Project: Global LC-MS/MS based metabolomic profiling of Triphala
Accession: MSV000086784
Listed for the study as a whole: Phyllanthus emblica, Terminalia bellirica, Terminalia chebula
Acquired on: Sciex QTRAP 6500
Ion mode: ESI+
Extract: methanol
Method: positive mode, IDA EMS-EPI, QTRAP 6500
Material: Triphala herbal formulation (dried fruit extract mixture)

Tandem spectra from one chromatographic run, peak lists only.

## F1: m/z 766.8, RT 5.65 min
mz | I
766.7 | 100
452.8 | 58
406.8 | 31
302.8 | 25
536.9 | 12
276.9 | 11
153.0 | 10
378.8 | 7
560.9 | 5
604.8 | 5
465.0 | 4
258.9 | 3
748.7 | 3
518.9 | 3

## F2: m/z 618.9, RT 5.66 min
mz | I
153.0 | 100
618.8 | 42
448.9 | 16
125.0 | 6

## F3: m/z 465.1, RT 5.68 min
mz | I
464.9 | 100
320.8 | 13
446.9 | 11
220.9 | 10
302.9 | 8
203.0 | 8
274.9 | 7
246.9 | 5
231.0 | 4
292.8 | 4
257.0 | 3
147.0 | 3
276.8 | 3
258.9 | 3
429.0 | 2
175.0 | 2
219.0 | 2
249.0 | 2

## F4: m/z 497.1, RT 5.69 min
mz | I
153.0 | 100
496.9 | 68
304.9 | 14
478.9 | 11
125.0 | 8
344.9 | 8

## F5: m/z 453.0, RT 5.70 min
mz | I
452.8 | 100
406.9 | 27
378.8 | 16
322.9 | 6
362.9 | 5
350.9 | 5
390.9 | 5
153.0 | 4
340.9 | 3
139.1 | 2
211.1 | 2
294.8 | 2
434.9 | 2
408.8 | 2
312.8 | 2
219.0 | 2
278.8 | 1
324.9 | 1

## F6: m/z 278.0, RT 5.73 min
mz | I
277.9 | 100
108.0 | 94
259.9 | 66
126.0 | 27
153.0 | 21
214.0 | 7
232.0 | 5
80.0 | 5
242.0 | 5
148.1 | 4
78.9 | 4

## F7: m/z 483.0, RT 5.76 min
mz | I
482.9 | 100
464.9 | 78
320.9 | 27
203.0 | 21
220.9 | 20
274.9 | 12
219.0 | 12
446.9 | 12
247.0 | 12
147.0 | 11
175.0 | 8
193.0 | 8
191.0 | 6
231.0 | 5
338.9 | 4
292.9 | 4
249.0 | 4
228.9 | 3

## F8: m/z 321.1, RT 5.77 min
mz | I
320.9 | 100
302.8 | 56
203.0 | 47
274.9 | 34
147.0 | 27
247.0 | 23
220.9 | 22
248.9 | 19
175.0 | 18
145.0 | 17
231.0 | 17
257.0 | 16
292.9 | 14
277.0 | 14
219.0 | 13
228.9 | 12
119.0 | 10
264.9 | 9

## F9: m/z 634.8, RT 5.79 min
mz | I
634.8 | 100
277.0 | 38
153.0 | 22
259.0 | 14
314.9 | 9
386.9 | 7
616.8 | 5
231.1 | 4
302.8 | 4
187.0 | 3
428.8 | 3
598.6 | 3
289.0 | 2
464.8 | 2
303.5 | 2
447.0 | 2
125.0 | 2

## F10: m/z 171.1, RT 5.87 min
mz | I
127.0 | 100
153.0 | 99
171.0 | 95
109.0 | 58
106.9 | 58
125.0 | 43
80.9 | 39
78.8 | 14
134.9 | 7
97.0 | 6
130.0 | 6
115.1 | 6
128.0 | 6
142.9 | 4

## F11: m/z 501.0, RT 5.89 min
mz | I
500.9 | 100
247.0 | 34
219.0 | 31
482.9 | 21
338.8 | 15
292.9 | 12
274.9 | 11
202.9 | 8
191.1 | 8
465.1 | 5
320.9 | 5
195.0 | 3
163.0 | 3
167.0 | 3
107.2 | 3
175.0 | 3
221.0 | 3
230.9 | 3

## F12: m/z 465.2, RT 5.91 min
mz | I
464.9 | 100
220.9 | 20
446.9 | 17
203.0 | 12
320.9 | 11
230.9 | 9
303.0 | 8
175.1 | 6
276.9 | 5
423.9 | 5
246.9 | 5
147.1 | 5
191.0 | 5
259.0 | 5
248.9 | 4
163.1 | 4
193.0 | 4
219.0 | 4

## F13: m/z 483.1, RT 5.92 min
mz | I
482.9 | 100
464.9 | 18
219.0 | 14
247.0 | 10
320.9 | 7
203.0 | 6
220.9 | 5
193.0 | 4
191.0 | 4
81.0 | 4
147.1 | 3
249.0 | 3
163.1 | 3
175.0 | 3
232.9 | 3
338.8 | 3
164.9 | 2
177.0 | 2

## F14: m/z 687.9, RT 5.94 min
mz | I
687.9 | 100
500.9 | 24
219.0 | 16
246.9 | 15
338.9 | 13
292.9 | 12
233.0 | 5
274.8 | 5
482.9 | 5
221.0 | 4
669.8 | 3
147.1 | 3
357.9 | 3
191.0 | 2
507.8 | 2
544.7 | 2
320.9 | 2
466.9 | 2

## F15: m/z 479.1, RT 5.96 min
mz | I
478.9 | 100
153.0 | 49
308.8 | 22
125.0 | 6

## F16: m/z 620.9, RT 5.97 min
mz | I
620.8 | 100
221.0 | 23
602.7 | 13
528.7 | 3
428.8 | 3
400.9 | 3
512.7 | 3
388.8 | 3
444.9 | 2
500.8 | 2
456.9 | 2
558.7 | 2
165.0 | 2
530.8 | 2
484.8 | 2
574.8 | 2
430.9 | 2
458.9 | 2

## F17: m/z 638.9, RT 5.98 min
mz | I
638.8 | 100
620.7 | 19
221.0 | 17
193.0 | 7
164.9 | 4
602.8 | 3
500.8 | 3
275.0 | 2
153.0 | 2
80.8 | 2
574.8 | 2
476.8 | 1
154.9 | 1
202.9 | 1
149.0 | 1
482.8 | 1
585.0 | 1
239.0 | 1

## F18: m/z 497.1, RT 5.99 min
mz | I
153.0 | 100
478.9 | 66
496.9 | 43
124.9 | 10
308.8 | 8
327.0 | 8
352.9 | 7
219.0 | 6
247.0 | 6
127.1 | 5
370.9 | 5
109.0 | 4
175.0 | 4

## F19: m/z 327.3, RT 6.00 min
mz | I
153.0 | 100
308.8 | 28
266.9 | 22
206.9 | 20
168.0 | 11
78.9 | 10
72.4 | 9
224.9 | 8
281.1 | 7
218.8 | 6
125.1 | 5
90.5 | 4
123.1 | 4
178.9 | 4
263.1 | 4

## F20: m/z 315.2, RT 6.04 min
mz | I
153.0 | 100
296.9 | 42
314.9 | 12
125.0 | 10
171.0 | 5

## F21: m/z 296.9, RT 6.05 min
mz | I
153.0 | 100
296.9 | 88
232.9 | 28
280.9 | 25
78.8 | 13
251.0 | 13
81.0 | 13
205.0 | 10
278.9 | 9
125.0 | 8
177.0 | 8
171.1 | 6
249.0 | 5
68.9 | 5
97.0 | 5

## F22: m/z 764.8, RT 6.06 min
mz | I
764.7 | 100
602.7 | 66
620.8 | 13
556.7 | 9
558.9 | 6
528.9 | 5
512.8 | 4
472.8 | 4
500.8 | 4
746.6 | 3
428.9 | 3
502.9 | 3

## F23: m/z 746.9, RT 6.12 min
mz | I
620.7 | 100
746.8 | 63
602.8 | 55
728.7 | 14
698.7 | 11
556.8 | 11
500.8 | 9
528.7 | 8
484.8 | 6
558.8 | 5
574.8 | 5
472.8 | 5
512.8 | 4
710.7 | 4

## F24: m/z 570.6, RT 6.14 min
mz | I
302.8 | 100
570.6 | 55
561.8 | 24
303.8 | 21
153.1 | 16
256.9 | 13
274.9 | 12
452.8 | 11
406.8 | 10
356.9 | 10
378.8 | 9
284.9 | 8
376.7 | 7
473.8 | 7
328.8 | 7
523.8 | 6
311.1 | 5
514.0 | 5

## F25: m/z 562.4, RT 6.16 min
mz | I
562.3 | 100
472.8 | 18
302.9 | 12
434.8 | 10
544.0 | 8
452.9 | 7
152.9 | 6
553.4 | 5
406.9 | 5
544.8 | 4
340.8 | 4
378.8 | 4
507.7 | 4
352.0 | 4
303.9 | 3
326.9 | 3
370.9 | 3
360.2 | 3

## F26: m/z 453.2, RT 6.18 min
mz | I
452.8 | 100
406.9 | 20
378.9 | 10
322.8 | 8
362.9 | 6
350.9 | 5
390.9 | 4
408.8 | 2
434.9 | 2
223.0 | 1
139.0 | 1
195.0 | 1
278.8 | 1
340.9 | 1
380.9 | 1

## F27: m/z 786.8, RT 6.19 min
mz | I
786.7 | 100
276.9 | 54
153.0 | 14
258.9 | 9
768.7 | 9
302.8 | 8
449.0 | 6
231.1 | 3
466.9 | 3
320.9 | 3

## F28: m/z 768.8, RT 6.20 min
mz | I
768.7 | 100
454.8 | 16
453.9 | 13
408.8 | 8
153.0 | 7
406.7 | 7
452.9 | 6
407.9 | 4
154.0 | 4
538.8 | 3
562.9 | 2
750.8 | 2
537.8 | 2
580.7 | 2
276.9 | 2
353.0 | 2
125.1 | 1
378.8 | 1

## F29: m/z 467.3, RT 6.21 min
mz | I
153.0 | 100
466.9 | 92
125.0 | 11
448.8 | 10
304.9 | 5

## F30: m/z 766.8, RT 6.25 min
mz | I
766.7 | 100
452.9 | 41
406.8 | 22
536.8 | 10
378.9 | 8
153.0 | 6
604.8 | 3
560.8 | 3
578.8 | 3
425.0 | 2
392.8 | 2
520.9 | 2

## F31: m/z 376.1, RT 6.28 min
mz | I
375.9 | 100
153.0 | 28
206.9 | 17
357.9 | 11
331.9 | 8
137.0 | 8
122.8 | 7
125.0 | 5
244.8 | 5
358.8 | 4
104.9 | 4
206.0 | 3
178.0 | 3
223.8 | 2
225.0 | 2
329.9 | 2
179.0 | 2
180.0 | 2

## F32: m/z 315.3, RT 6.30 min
mz | I
153.0 | 100
296.9 | 36
314.9 | 35
125.0 | 8
171.0 | 7
78.8 | 6
107.0 | 5
80.8 | 5

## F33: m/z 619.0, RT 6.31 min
mz | I
618.8 | 100
153.0 | 73
448.9 | 18
125.0 | 6

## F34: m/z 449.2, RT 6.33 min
mz | I
448.9 | 100
153.0 | 86
125.0 | 13
78.9 | 4

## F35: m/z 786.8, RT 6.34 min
mz | I
786.7 | 100
153.0 | 36
276.9 | 31
259.0 | 13
302.9 | 6
410.8 | 3
616.9 | 3
448.9 | 3
386.8 | 3
231.0 | 2
373.0 | 2
153.6 | 2
275.0 | 2
466.9 | 1

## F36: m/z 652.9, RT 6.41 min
mz | I
652.8 | 100
153.0 | 66
276.9 | 44
635.8 | 33
634.9 | 23
277.9 | 21
259.0 | 16
314.9 | 16
617.8 | 15
387.8 | 8
302.9 | 8
598.7 | 7
154.0 | 6
616.8 | 6
296.9 | 6
127.0 | 5
338.9 | 5
259.9 | 5

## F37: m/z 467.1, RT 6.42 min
mz | I
466.9 | 100
153.0 | 95
125.0 | 13
448.8 | 12
260.9 | 6

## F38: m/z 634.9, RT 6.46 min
mz | I
634.8 | 100
276.9 | 29
153.0 | 23
616.8 | 11
258.9 | 11
231.0 | 6
302.8 | 5
314.9 | 4
344.9 | 4
320.8 | 3
125.0 | 3
464.9 | 2
340.9 | 2
410.8 | 2
313.0 | 2
446.8 | 2
386.8 | 2
241.1 | 1

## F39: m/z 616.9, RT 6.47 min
mz | I
616.8 | 100
153.0 | 98
302.9 | 28
276.8 | 19
258.9 | 17
125.0 | 9
598.8 | 8
315.0 | 7
230.9 | 7
428.8 | 5
447.0 | 4
109.0 | 4
411.0 | 4

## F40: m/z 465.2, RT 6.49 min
mz | I
464.9 | 100
302.8 | 18
277.0 | 13
231.0 | 9
320.8 | 8
446.9 | 8
147.0 | 8
203.0 | 7
175.0 | 6
247.0 | 5
221.0 | 5
219.0 | 5
200.9 | 4
274.9 | 4
191.1 | 3
153.1 | 3
249.0 | 3
259.0 | 2

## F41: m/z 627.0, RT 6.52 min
mz | I
626.8 | 100
464.9 | 65
608.9 | 31
320.9 | 27
203.0 | 16
482.9 | 15
221.0 | 12
231.0 | 8
175.0 | 7
219.0 | 7
274.9 | 6
590.8 | 6
246.9 | 6
572.9 | 5
249.0 | 5
292.9 | 5
446.9 | 4
119.1 | 4

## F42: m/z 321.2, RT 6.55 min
mz | I
320.9 | 100
302.8 | 18
219.0 | 15
274.8 | 13
292.9 | 12
147.0 | 11
248.9 | 10
203.0 | 8
131.0 | 7
256.9 | 7
117.0 | 6
191.0 | 6
230.9 | 6
163.0 | 5
174.9 | 5
247.0 | 5
277.0 | 5
145.1 | 5

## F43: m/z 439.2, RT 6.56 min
mz | I
438.9 | 100
276.9 | 74
258.9 | 21
215.0 | 17
187.0 | 15
231.0 | 10
131.0 | 4
421.0 | 4
203.0 | 4
219.0 | 3

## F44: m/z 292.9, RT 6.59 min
mz | I
292.9 | 100
163.0 | 25
219.0 | 21
191.0 | 20
177.0 | 9
246.9 | 8
205.0 | 6
274.9 | 4
145.1 | 4
135.0 | 3
76.9 | 3
149.0 | 3
147.1 | 2
88.9 | 2
117.0 | 2
173.0 | 2
264.9 | 1

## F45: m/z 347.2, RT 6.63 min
mz | I
347.0 | 100
310.8 | 22
193.1 | 18
195.1 | 11
211.1 | 9
140.0 | 8
328.9 | 8
219.0 | 5
192.0 | 5
167.0 | 5
283.0 | 5
207.1 | 5
222.2 | 4
247.1 | 4
166.1 | 4
218.0 | 4
205.0 | 3
168.2 | 3

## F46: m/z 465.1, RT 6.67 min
mz | I
464.9 | 100
203.0 | 19
302.9 | 16
221.0 | 11
446.9 | 10
231.0 | 9
146.9 | 7
320.9 | 7
276.9 | 7
218.9 | 6
344.8 | 5
274.9 | 5
246.9 | 5
153.0 | 5
418.9 | 4
175.0 | 4
80.9 | 4
108.9 | 4

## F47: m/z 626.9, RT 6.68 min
mz | I
626.9 | 100
464.9 | 52
221.0 | 21
320.8 | 20
608.9 | 16
203.0 | 14
482.9 | 11
274.9 | 9
372.6 | 9
246.9 | 9
230.9 | 8
175.0 | 7
293.0 | 7
572.8 | 6
147.1 | 5
590.9 | 5
446.9 | 4
96.9 | 4

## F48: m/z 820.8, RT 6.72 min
mz | I
820.7 | 100
802.7 | 51
338.9 | 10
247.0 | 8
320.9 | 8
203.0 | 8
465.0 | 6
292.9 | 5
482.9 | 3
274.8 | 3
230.9 | 3
221.0 | 3
446.9 | 3
219.0 | 2

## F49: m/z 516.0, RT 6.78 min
mz | I
515.9 | 100
506.9 | 65
153.0 | 27
498.0 | 24
421.8 | 19
353.9 | 9
302.9 | 8
203.0 | 8
246.9 | 8
232.9 | 7
192.0 | 6
451.4 | 6
332.8 | 6
201.1 | 6
314.9 | 6
394.7 | 6
430.9 | 5
212.9 | 5

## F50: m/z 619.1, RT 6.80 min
mz | I
618.8 | 100
153.0 | 73
448.9 | 12
125.0 | 7
236.9 | 5

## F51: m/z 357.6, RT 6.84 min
mz | I
357.8 | 100
153.0 | 46
339.8 | 41
206.9 | 22
293.8 | 18
203.1 | 17
195.2 | 8
179.3 | 7
321.9 | 7
147.0 | 7
338.9 | 7
220.9 | 6
192.8 | 6
220.0 | 6
245.9 | 6
274.7 | 6
247.9 | 5
106.8 | 5

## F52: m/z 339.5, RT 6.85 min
mz | I
339.9 | 100
114.9 | 87
203.2 | 45
153.0 | 39
162.9 | 32
193.8 | 27
275.7 | 19
320.8 | 19
321.7 | 16
147.1 | 13
220.0 | 13
293.8 | 13
111.1 | 10
237.6 | 10
248.0 | 10
218.8 | 8
157.1 | 6
172.0 | 6

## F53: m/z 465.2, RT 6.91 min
mz | I
464.9 | 100
320.9 | 19
203.0 | 14
147.0 | 10
221.0 | 9
175.0 | 7
219.0 | 6
246.9 | 5
249.0 | 5
274.9 | 5
418.9 | 5
191.0 | 3
231.0 | 3
446.9 | 3
292.8 | 3
177.0 | 3
163.1 | 3
193.1 | 3

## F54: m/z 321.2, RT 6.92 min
mz | I
203.0 | 100
320.9 | 93
249.0 | 74
221.0 | 69
274.9 | 61
231.0 | 55
147.0 | 46
292.9 | 41
246.9 | 24
175.1 | 20
163.1 | 15
219.0 | 14
159.1 | 12
191.0 | 11
258.9 | 11
131.0 | 11
76.8 | 10
91.0 | 10

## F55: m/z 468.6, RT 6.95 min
mz | I
153.0 | 100
468.9 | 47
155.0 | 33
154.0 | 28
298.2 | 14
450.9 | 12
125.0 | 10
109.2 | 7
452.7 | 6
272.7 | 4
449.9 | 4
235.5 | 4

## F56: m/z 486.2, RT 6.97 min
mz | I
485.9 | 100
153.0 | 21
467.9 | 18
154.1 | 6
222.1 | 6
323.8 | 5
223.9 | 4
220.9 | 4
193.0 | 4
222.9 | 4
192.0 | 4
321.8 | 4
322.9 | 3
194.0 | 3
164.9 | 3
204.1 | 2
202.9 | 2
175.1 | 2

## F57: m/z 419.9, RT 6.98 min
mz | I
420.0 | 100
152.9 | 20
321.7 | 13
302.9 | 12
175.1 | 12
190.9 | 11
401.9 | 10
232.4 | 9
384.1 | 9
208.4 | 7
171.2 | 7
202.8 | 7
80.7 | 6
204.9 | 6
419.5 | 6
148.0 | 6
204.0 | 5
118.4 | 5

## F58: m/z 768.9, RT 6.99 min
mz | I
768.7 | 100
153.0 | 93
302.9 | 17
598.8 | 11
276.9 | 9
448.9 | 6
125.0 | 5

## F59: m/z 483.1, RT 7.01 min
mz | I
482.9 | 100
464.9 | 11
221.0 | 10
320.9 | 10
193.0 | 6
203.0 | 6
175.0 | 5
231.0 | 4
191.0 | 3
163.0 | 2
147.0 | 2
274.9 | 2
165.0 | 2
177.0 | 2
219.0 | 1
246.9 | 1
80.9 | 1
249.0 | 1

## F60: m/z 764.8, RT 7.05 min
mz | I
764.7 | 100
602.7 | 38
584.8 | 13
420.8 | 9
556.7 | 8
546.8 | 8
620.7 | 7
558.8 | 7
746.7 | 6
512.8 | 6
528.8 | 5
574.8 | 4
576.7 | 3
400.8 | 3
485.0 | 2
500.8 | 2
518.8 | 2
152.9 | 2
